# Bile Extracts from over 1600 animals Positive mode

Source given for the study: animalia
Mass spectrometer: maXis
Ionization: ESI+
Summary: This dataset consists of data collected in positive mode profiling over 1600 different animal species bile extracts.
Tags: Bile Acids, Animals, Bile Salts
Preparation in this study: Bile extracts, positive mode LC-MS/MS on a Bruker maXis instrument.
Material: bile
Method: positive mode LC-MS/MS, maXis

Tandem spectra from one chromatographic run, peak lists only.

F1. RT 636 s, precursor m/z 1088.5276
- 146.9819:258
- 226.9563:115
- 270.9705:101
- 723.5336:92
- 773.5024:97
- 782.5662:999
- 783.5671:318
- 784.5678:89
- 808.5638:147
- 832.5790:205

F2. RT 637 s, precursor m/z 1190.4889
- 146.9830:149
- 184.0696:87
- 723.4859:141
- 780.5497:77
- 782.5677:999
- 783.5673:387
- 784.5767:133
- 832.5933:151
- 833.6003:145
- 850.5471:123

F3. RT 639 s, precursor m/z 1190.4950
- 146.9803:120
- 184.0719:227
- 723.4979:141
- 782.4899:232
- 782.5690:999
- 783.5652:662
- 784.5717:163
- 832.5805:214
- 833.5772:153
- 850.5542:96

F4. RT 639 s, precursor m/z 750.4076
- 184.0731:66
- 226.9548:47
- 270.9690:73
- 362.9336:52
- 616.5709:76
- 709.3757:999
- 710.3828:535
- 711.3802:564
- 712.3795:268
- 750.4058:79

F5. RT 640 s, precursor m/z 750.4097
- 146.9834:59
- 270.9846:59
- 616.5163:67
- 709.2529:104
- 709.3798:999
- 710.2943:74
- 710.3782:356
- 711.3491:412
- 711.3760:456
- 712.3791:220

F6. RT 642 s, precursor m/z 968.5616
- 146.9837:429
- 649.5158:379
- 650.5297:279
- 773.4956:348
- 774.5085:247
- 782.5674:248
- 783.5441:123
- 783.5782:165
- 832.5839:999
- 833.5784:509

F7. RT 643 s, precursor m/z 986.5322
- 146.9820:274
- 578.5331:54
- 599.5013:157
- 600.4941:48
- 723.4871:235
- 724.4965:165
- 782.5720:999
- 783.4586:55
- 783.5741:476
- 784.5654:102

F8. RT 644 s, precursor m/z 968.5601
- 146.9812:416
- 226.9539:209
- 649.5244:402
- 650.5191:256
- 773.5056:472
- 774.5038:189
- 783.5764:195
- 832.5845:999
- 833.5741:531
- 834.6058:264

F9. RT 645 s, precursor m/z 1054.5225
- 146.9832:128
- 599.4949:102
- 723.4921:240
- 780.5560:94
- 782.4439:86
- 782.5695:999
- 783.5739:536
- 784.5234:91
- 784.5853:173
- 850.5542:88

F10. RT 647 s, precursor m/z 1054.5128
- 146.9816:130
- 226.9505:72
- 599.5028:102
- 723.4976:239
- 724.4830:69
- 780.5600:76
- 782.3831:47
- 782.5659:999
- 783.5724:395
- 784.5787:129

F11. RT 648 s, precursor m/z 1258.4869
- 774.5032:95
- 780.5411:95
- 782.5656:999
- 783.4884:115
- 783.5670:489
- 784.5756:196
- 832.5888:358
- 833.5332:98
- 850.5530:319
- 851.5764:110

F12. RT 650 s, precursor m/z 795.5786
- 146.9832:927
- 184.0756:999
- 185.0736:99
- 226.9521:254
- 577.5314:97
- 611.5014:178
- 612.5080:172
- 723.5141:99
- 735.5020:95
- 782.5760:155

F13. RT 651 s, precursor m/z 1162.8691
- 184.0769:107
- 723.4968:142
- 780.5546:114
- 782.3724:106
- 782.5692:999
- 783.5798:639
- 784.5784:134
- 806.5789:133
- 832.5456:132
- 832.5912:128

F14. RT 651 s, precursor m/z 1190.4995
- 782.4065:73
- 782.5140:315
- 782.5651:999
- 783.5785:287
- 784.5709:102
- 832.5913:177
- 833.5453:65
- 850.5593:261
- 851.5533:102
- 918.5325:139

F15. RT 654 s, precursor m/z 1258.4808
- 226.9540:109
- 723.4867:129
- 778.5428:138
- 782.5692:999
- 783.5682:509
- 784.5705:120
- 832.5872:214
- 833.5849:156
- 850.5673:292
- 851.5450:141

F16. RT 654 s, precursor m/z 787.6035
- 146.9814:237
- 184.0708:999
- 185.0734:80
- 600.4986:118
- 601.5125:111
- 724.4968:167
- 725.4979:96
- 783.5666:224
- 784.5725:233
- 785.5754:92

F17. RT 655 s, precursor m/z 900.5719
- 146.9815:494
- 226.9468:131
- 627.5370:177
- 649.5157:599
- 650.5162:301
- 773.5046:579
- 774.5052:228
- 832.5787:999
- 833.4810:121
- 833.5862:404

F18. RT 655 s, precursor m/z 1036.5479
- 146.9786:173
- 226.9495:183
- 649.5123:326
- 773.4734:211
- 774.5179:282
- 782.5778:334
- 783.5826:302
- 832.5847:999
- 833.5076:156
- 833.5829:511

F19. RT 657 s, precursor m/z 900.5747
- 146.9818:324
- 627.5306:171
- 649.5164:861
- 650.5156:559
- 773.5108:901
- 774.5032:284
- 832.5790:999
- 833.5502:272
- 833.5992:577
- 834.6202:195

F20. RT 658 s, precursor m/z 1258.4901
- 226.9481:112
- 782.5124:570
- 782.5708:999
- 783.5241:290
- 783.5662:566
- 784.5702:233
- 832.5788:219
- 850.4971:146
- 850.5489:350
- 851.5696:119

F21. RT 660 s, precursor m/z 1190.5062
- 780.5402:78
- 782.5661:999
- 783.5768:519
- 784.5463:143
- 832.5977:195
- 833.5720:86
- 850.5543:326
- 851.5574:193
- 918.5652:84
- 919.5588:103

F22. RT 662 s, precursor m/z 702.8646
- 158.9615:260
- 162.0514:37
- 184.0749:112
- 226.9499:999
- 227.9534:59
- 228.9560:32
- 294.9373:28
- 298.0259:28
- 362.9275:124
- 430.8933:61

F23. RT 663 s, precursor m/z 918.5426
- 146.9809:547
- 577.5216:181
- 578.5154:100
- 599.4991:365
- 600.5027:104
- 723.4919:439
- 724.4913:217
- 782.5642:999
- 783.5739:442
- 784.5760:123

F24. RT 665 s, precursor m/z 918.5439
- 146.9826:590
- 577.5212:144
- 578.5175:88
- 599.5014:480
- 600.5021:165
- 723.4976:391
- 724.4969:170
- 782.5696:999
- 783.5727:551
- 784.5725:125

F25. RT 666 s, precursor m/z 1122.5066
- 226.9442:84
- 782.5658:999
- 783.5681:431
- 784.5670:109
- 784.6011:107
- 832.5836:78
- 850.4963:179
- 850.5475:367
- 851.5510:225
- 986.5332:73

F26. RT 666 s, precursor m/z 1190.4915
- 723.5001:106
- 780.5444:93
- 782.5693:999
- 783.5629:508
- 784.5737:171
- 832.5873:201
- 833.5948:113
- 850.5594:344
- 851.5698:175
- 919.5516:102

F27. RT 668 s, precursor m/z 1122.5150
- 146.9846:61
- 723.4040:57
- 723.4830:120
- 724.5051:59
- 780.5656:72
- 782.5676:999
- 783.5687:705
- 784.5766:128
- 850.5604:168
- 851.5505:59

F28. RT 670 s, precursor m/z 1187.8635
- 780.5176:85
- 782.5602:999
- 783.5490:340
- 784.5900:150
- 832.5754:230
- 833.5759:155
- 850.5571:239
- 851.5408:152
- 918.5104:80
- 1054.5309:91

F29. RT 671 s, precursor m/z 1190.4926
- 146.9823:83
- 184.0777:97
- 723.4945:230
- 782.5679:999
- 783.5679:464
- 784.5697:164
- 832.5798:173
- 850.5583:101
- 851.5168:75
- 851.5649:75

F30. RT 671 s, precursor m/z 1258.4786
- 723.4919:117
- 782.4913:175
- 782.5738:999
- 783.5634:408
- 784.5847:165
- 832.5845:122
- 833.5959:106
- 850.4940:104
- 850.5619:305
- 918.5347:97

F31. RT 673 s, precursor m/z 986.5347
- 146.9826:235
- 577.5139:58
- 599.5018:191
- 723.4968:312
- 724.4916:130
- 725.4924:62
- 782.5706:999
- 783.5715:478
- 784.5649:122
- 850.5411:62

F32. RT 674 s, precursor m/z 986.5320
- 146.9819:232
- 577.5245:53
- 599.4976:194
- 600.4899:81
- 723.4941:372
- 724.4913:121
- 782.5715:999
- 783.5755:452
- 784.5720:96
- 850.5619:53

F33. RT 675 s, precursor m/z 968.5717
- 146.9797:352
- 226.9494:157
- 649.5161:476
- 650.5389:181
- 773.5054:607
- 774.4671:194
- 774.5173:260
- 832.5883:999
- 833.5868:491
- 834.5956:248

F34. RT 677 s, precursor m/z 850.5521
- 146.9813:824
- 577.5171:210
- 578.5182:131
- 599.4962:458
- 600.5018:208
- 723.4896:576
- 724.4952:237
- 782.5645:999
- 783.5685:454
- 784.5662:116

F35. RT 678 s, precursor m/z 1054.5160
- 146.9806:97
- 599.4952:116
- 723.4810:218
- 724.4929:121
- 780.5460:70
- 782.4281:81
- 782.5670:999
- 783.5736:492
- 784.5707:114
- 850.5388:84

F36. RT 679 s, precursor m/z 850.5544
- 146.9810:903
- 577.5167:233
- 578.5151:113
- 599.4972:506
- 600.5054:284
- 723.4904:568
- 724.4980:204
- 782.5640:999
- 783.5645:446
- 784.5700:135

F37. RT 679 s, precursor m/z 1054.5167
- 146.9801:145
- 599.4998:95
- 600.5014:61
- 723.4897:239
- 724.4895:84
- 780.5388:63
- 782.4379:69
- 782.5656:999
- 783.5687:387
- 784.5785:150

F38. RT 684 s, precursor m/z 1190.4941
- 146.9808:86
- 599.5074:73
- 723.4843:109
- 782.5634:999
- 783.5687:512
- 784.5743:95
- 832.5912:108
- 833.5625:82
- 850.5602:151
- 851.5659:109

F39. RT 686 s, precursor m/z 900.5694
- 146.9819:851
- 226.9538:246
- 627.5401:214
- 649.5155:911
- 650.5221:287
- 773.5018:601
- 774.5036:336
- 832.5876:999
- 833.5928:599
- 834.5892:235

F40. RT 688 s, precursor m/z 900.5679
- 146.9813:670
- 627.5323:170
- 649.5123:644
- 650.5222:607
- 773.5110:645
- 774.4528:146
- 774.5132:307
- 775.5084:133
- 832.5849:999
- 833.5932:785

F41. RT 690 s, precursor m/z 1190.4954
- 146.9869:116
- 723.4899:170
- 780.5570:88
- 782.5676:999
- 783.5750:485
- 784.5699:238
- 832.5841:142
- 833.6004:83
- 850.5485:142
- 851.5395:105

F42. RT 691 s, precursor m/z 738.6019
- 146.9781:73
- 184.0424:46
- 184.0682:57
- 200.9548:49
- 226.9547:109
- 557.5425:60
- 670.4656:45
- 670.6136:999
- 671.6230:581
- 672.5936:107

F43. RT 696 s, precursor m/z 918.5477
- 146.9821:676
- 226.9497:113
- 577.5250:171
- 599.5060:430
- 600.5107:145
- 723.4975:419
- 724.4977:208
- 782.5717:999
- 783.5754:532
- 784.5786:161

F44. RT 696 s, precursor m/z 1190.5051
- 146.9856:122
- 184.0733:140
- 226.9507:114
- 723.4856:240
- 724.4727:120
- 724.5110:98
- 782.5718:999
- 783.5739:371
- 832.5831:190
- 850.5610:181

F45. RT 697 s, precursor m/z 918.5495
- 146.9823:636
- 226.9551:111
- 577.5228:227
- 599.5020:300
- 600.5135:125
- 723.4987:521
- 724.4928:164
- 782.5693:999
- 783.5757:457
- 784.5693:137

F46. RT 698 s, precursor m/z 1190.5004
- 184.0736:96
- 723.5018:150
- 724.5175:83
- 780.5547:104
- 782.5729:999
- 783.5787:485
- 784.5822:197
- 832.5691:108
- 833.5963:112
- 850.5619:209

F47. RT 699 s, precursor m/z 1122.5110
- 146.9832:94
- 226.9512:59
- 599.5012:68
- 723.4994:175
- 724.4790:84
- 782.5698:999
- 783.5667:525
- 784.5728:144
- 832.5988:60
- 850.5457:90

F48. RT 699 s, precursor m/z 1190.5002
- 782.5705:999
- 783.5449:268
- 783.5822:353
- 784.5661:85
- 832.5836:168
- 833.5807:125
- 850.5004:141
- 850.5500:298
- 851.5643:180
- 918.5563:87

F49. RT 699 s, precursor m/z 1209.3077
- 146.9803:141
- 723.4978:202
- 782.5723:999
- 783.5647:440
- 784.5906:179
- 807.5718:110
- 808.5954:143
- 832.5822:196
- 1207.2163:153
- 1207.3104:517

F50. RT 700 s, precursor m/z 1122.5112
- 146.9841:169
- 226.9516:117
- 362.9319:62
- 723.4813:151
- 780.5459:62
- 782.5679:999
- 783.5718:412
- 784.5781:176
- 850.5543:147
- 851.5439:75

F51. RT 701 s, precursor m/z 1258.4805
- 599.5156:85
- 782.5720:999
- 783.5708:581
- 784.5729:189
- 808.5746:107
- 832.5982:140
- 833.5814:166
- 850.4897:105
- 850.5554:342
- 851.5663:88

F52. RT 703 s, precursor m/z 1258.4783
- 146.9835:105
- 782.4698:245
- 782.5717:999
- 783.5334:300
- 783.5828:345
- 832.5772:163
- 833.5875:106
- 850.5627:173
- 851.5385:120
- 851.5701:157

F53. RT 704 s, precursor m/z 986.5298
- 146.9810:292
- 226.9541:104
- 599.4921:165
- 600.5076:85
- 723.4930:235
- 724.4872:85
- 724.5089:83
- 782.5657:999
- 783.5652:446
- 784.5692:94

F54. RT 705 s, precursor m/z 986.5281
- 146.9800:242
- 577.5211:100
- 599.5030:201
- 600.5123:83
- 723.4923:324
- 724.4912:128
- 782.5654:999
- 783.5742:471
- 784.5724:159
- 850.5418:66

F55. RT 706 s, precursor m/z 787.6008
- 146.9815:325
- 184.0727:999
- 185.0745:59
- 578.5151:69
- 600.5032:102
- 601.5132:75
- 724.5007:80
- 725.5004:67
- 783.5748:55
- 784.5717:57

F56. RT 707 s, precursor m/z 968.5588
- 146.9815:430
- 226.9476:164
- 649.5088:586
- 650.5205:236
- 773.5129:587
- 774.5183:203
- 782.5740:144
- 832.5880:999
- 833.5339:175
- 833.5942:361

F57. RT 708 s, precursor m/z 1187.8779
- 782.4036:91
- 782.5733:999
- 783.5079:112
- 783.5743:438
- 784.5716:123
- 832.5856:128
- 833.6009:88
- 850.5366:272
- 851.5599:138
- 918.5468:88

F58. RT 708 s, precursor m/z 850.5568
- 146.9824:999
- 577.5157:240
- 578.5143:129
- 599.5021:599
- 600.5046:229
- 723.4993:540
- 724.4993:238
- 782.5682:983
- 783.5726:537
- 784.5731:115

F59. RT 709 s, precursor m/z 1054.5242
- 146.9817:104
- 599.5050:113
- 723.4877:135
- 724.4995:63
- 780.5416:41
- 782.3992:53
- 782.5684:999
- 783.5700:391
- 784.5604:67
- 850.5535:57

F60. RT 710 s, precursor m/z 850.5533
- 146.9816:795
- 577.5197:203
- 578.5177:92
- 599.4974:455
- 600.5060:151
- 723.4924:602
- 724.4945:247
- 782.5644:999
- 783.5720:439
- 784.5729:171

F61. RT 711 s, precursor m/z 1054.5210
- 146.9796:203
- 599.4952:75
- 600.5077:73
- 723.4962:252
- 724.4933:97
- 780.5616:74
- 782.5690:999
- 783.4734:69
- 783.5724:438
- 784.5731:87

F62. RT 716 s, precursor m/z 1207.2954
- 146.9818:198
- 226.9379:137
- 782.4924:181
- 782.5639:999
- 783.5785:457
- 806.5591:212
- 808.5837:192
- 809.5671:123
- 832.5877:235
- 1207.2893:666

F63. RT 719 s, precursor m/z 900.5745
- 146.9825:405
- 270.9778:110
- 649.5162:384
- 650.5147:227
- 773.5071:514
- 774.5241:178
- 782.5489:130
- 832.5837:999
- 833.5885:495
- 834.5822:117

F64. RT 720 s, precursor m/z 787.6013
- 146.9817:233
- 184.0729:999
- 185.0768:106
- 578.5237:70
- 600.4995:66
- 601.5041:46
- 724.4955:54
- 725.5034:48
- 783.5754:57
- 784.5770:42

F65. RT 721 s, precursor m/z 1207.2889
- 430.9081:198
- 782.4276:117
- 782.5685:999
- 783.5650:349
- 808.5735:178
- 809.6036:120
- 832.5822:151
- 833.5863:167
- 851.5593:115
- 1207.3066:502

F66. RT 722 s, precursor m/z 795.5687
- 146.9795:999
- 184.0706:954
- 226.9405:199
- 578.5251:116
- 599.4987:176
- 611.4743:100
- 625.5126:128
- 723.4951:185
- 735.4893:97
- 782.5659:163

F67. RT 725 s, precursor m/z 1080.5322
- 146.9799:300
- 723.5004:171
- 749.5144:234
- 782.5734:498
- 783.5746:179
- 806.5780:267
- 807.5807:200
- 808.5927:999
- 809.5842:282
- 832.5994:194

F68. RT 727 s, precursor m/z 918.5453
- 146.9817:585
- 577.5144:123
- 599.5010:328
- 600.5048:137
- 723.4948:390
- 724.5051:130
- 725.5004:69
- 782.5719:999
- 783.5730:449
- 784.5754:155

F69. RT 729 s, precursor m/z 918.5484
- 146.9823:591
- 577.5228:174
- 578.5300:86
- 599.4937:321
- 600.5054:151
- 723.4955:481
- 724.5012:210
- 782.5687:999
- 783.5707:580
- 784.5681:110

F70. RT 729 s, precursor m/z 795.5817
- 146.9820:592
- 184.0742:999
- 599.4984:170
- 625.5155:234
- 723.4926:287
- 724.5001:170
- 749.5173:256
- 750.5071:150
- 782.5710:766
- 783.5760:415

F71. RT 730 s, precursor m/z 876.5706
- 146.9817:790
- 603.5330:233
- 625.5203:566
- 626.5239:175
- 749.5143:428
- 750.5087:205
- 782.5729:146
- 806.5627:180
- 808.5840:999
- 809.5925:407

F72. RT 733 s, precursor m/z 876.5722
- 146.9822:575
- 226.9511:101
- 603.5353:142
- 625.5169:389
- 626.5176:173
- 749.5096:445
- 750.5129:227
- 808.5827:999
- 809.5883:457
- 810.5870:138

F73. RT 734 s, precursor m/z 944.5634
- 146.9821:462
- 226.9505:247
- 336.9266:159
- 625.5168:342
- 626.5197:117
- 749.5118:359
- 750.5066:149
- 782.5729:101
- 808.5815:999
- 809.5739:383

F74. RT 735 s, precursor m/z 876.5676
- 146.9815:779
- 226.9518:246
- 603.5306:179
- 625.5155:500
- 626.5130:209
- 749.5114:534
- 750.5124:228
- 808.5788:999
- 809.5870:486
- 810.5955:149

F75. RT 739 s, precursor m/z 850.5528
- 146.9805:999
- 226.9465:108
- 577.5140:261
- 578.5208:117
- 599.4924:480
- 600.5056:151
- 723.4840:489
- 724.4962:247
- 782.5648:925
- 783.5709:397

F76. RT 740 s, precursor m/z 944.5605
- 146.9785:606
- 226.9530:166
- 625.5158:423
- 626.5165:138
- 749.5119:379
- 750.5135:279
- 782.5688:122
- 808.5786:999
- 809.5853:487
- 810.5798:185

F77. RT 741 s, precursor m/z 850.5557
- 146.9818:999
- 226.9531:142
- 577.5207:158
- 599.5068:343
- 600.4987:215
- 723.4952:462
- 724.5038:134
- 782.5693:834
- 783.5690:494
- 784.5631:121

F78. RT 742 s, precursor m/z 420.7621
- 163.0167:535
- 181.0291:266
- 184.0755:464
- 189.0049:189
- 333.1531:370
- 335.1647:999
- 336.1732:249
- 339.2171:185
- 351.1575:243
- 353.1820:169

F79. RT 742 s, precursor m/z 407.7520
- 125.0006:368
- 163.0129:317
- 184.0741:406
- 189.0041:279
- 203.0140:273
- 333.1474:392
- 335.1691:258
- 337.1871:654
- 355.1927:999
- 356.1944:314

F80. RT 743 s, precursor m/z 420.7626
- 163.0140:424
- 184.0742:296
- 333.1478:210
- 334.1572:179
- 335.1632:999
- 336.1679:168
- 339.2148:271
- 351.1568:151
- 353.1799:220
- 357.2336:160

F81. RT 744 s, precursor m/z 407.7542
- 124.9995:157
- 163.0137:339
- 184.0715:324
- 189.0002:151
- 335.1693:507
- 337.1828:462
- 353.1754:358
- 354.1971:178
- 355.1919:999
- 356.1986:178

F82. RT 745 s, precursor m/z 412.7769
- 163.0125:162
- 216.9800:77
- 319.1903:185
- 335.1883:76
- 337.1382:70
- 337.2053:999
- 338.2057:147
- 339.2121:86
- 355.2160:148
- 360.2198:83

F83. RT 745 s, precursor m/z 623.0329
- 331.9564:139
- 393.9694:296
- 413.9755:159
- 415.9707:196
- 455.9867:195
- 475.9945:244
- 477.9887:367
- 540.0054:999
- 558.0203:288
- 623.0297:781

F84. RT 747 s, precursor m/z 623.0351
- 393.9713:186
- 413.9692:151
- 415.9709:195
- 455.9854:243
- 475.9919:242
- 477.9882:397
- 540.0082:999
- 541.0049:118
- 558.0177:390
- 623.0332:963

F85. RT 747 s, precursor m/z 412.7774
- 163.0175:144
- 319.1949:217
- 335.1864:87
- 337.2047:999
- 338.2049:219
- 339.2225:68
- 355.2113:88
- 359.2462:123
- 360.1898:68
- 360.2444:75

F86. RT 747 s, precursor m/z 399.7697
- 115.9596:191
- 133.9682:215
- 151.9798:270
- 163.0150:172
- 184.0746:210
- 331.2097:269
- 337.2047:157
- 339.2171:999
- 340.2218:169
- 357.2295:558

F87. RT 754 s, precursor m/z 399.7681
- 115.9603:460
- 125.0028:168
- 131.9768:148
- 133.9705:999
- 151.9794:500
- 321.2004:111
- 337.2026:121
- 339.2201:466
- 355.9503:112
- 357.2308:182

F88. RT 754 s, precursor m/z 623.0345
- 331.9551:119
- 393.9701:233
- 413.9778:189
- 455.9866:231
- 475.9964:268
- 477.9908:440
- 540.0048:999
- 541.0112:127
- 558.0206:382
- 623.0312:880

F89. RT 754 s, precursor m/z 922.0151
- 184.0574:71
- 210.9583:50
- 301.1396:73
- 506.6172:50
- 599.2554:68
- 622.0183:126
- 626.3485:54
- 698.3195:67
- 922.0167:999

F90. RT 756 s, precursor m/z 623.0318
- 331.9506:122
- 393.9702:258
- 413.9756:146
- 415.9718:170
- 455.9852:188
- 475.9940:200
- 477.9883:337
- 540.0068:999
- 558.0174:328
- 623.0319:831

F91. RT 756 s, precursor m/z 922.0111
- 301.1272:134
- 377.1761:55
- 454.8638:56
- 621.9963:80
- 622.0427:78
- 623.0356:80
- 717.1609:56
- 765.6973:55
- 790.9895:56
- 922.0149:999

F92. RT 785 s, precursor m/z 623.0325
- 393.9707:187
- 413.9768:154
- 415.9703:119
- 455.9874:206
- 475.9952:237
- 477.9875:377
- 540.0054:999
- 541.0099:124
- 558.0178:314
- 623.0319:913

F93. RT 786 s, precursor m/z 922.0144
- 275.1203:33
- 301.1411:29
- 488.2277:27
- 622.0173:53
- 730.9905:39
- 922.0148:999

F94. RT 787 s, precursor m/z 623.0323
- 331.9523:134
- 393.9711:211
- 413.9763:152
- 415.9722:159
- 455.9879:210
- 475.9941:248
- 477.9910:390
- 540.0062:999
- 558.0167:357
- 623.0336:922

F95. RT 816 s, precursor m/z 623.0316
- 393.9693:250
- 413.9782:159
- 415.9711:159
- 455.9879:225
- 475.9915:240
- 477.9881:388
- 540.0051:999
- 541.0082:135
- 558.0159:296
- 623.0328:921

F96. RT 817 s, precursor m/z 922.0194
- 643.9894:33
- 677.9891:27
- 711.0140:25
- 729.9048:25
- 790.0045:59
- 922.0099:999

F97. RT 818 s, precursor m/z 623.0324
- 331.9537:136
- 393.9703:263
- 413.9765:158
- 415.9715:151
- 455.9865:233
- 475.9958:229
- 477.9868:392
- 540.0054:999
- 558.0167:325
- 623.0300:834
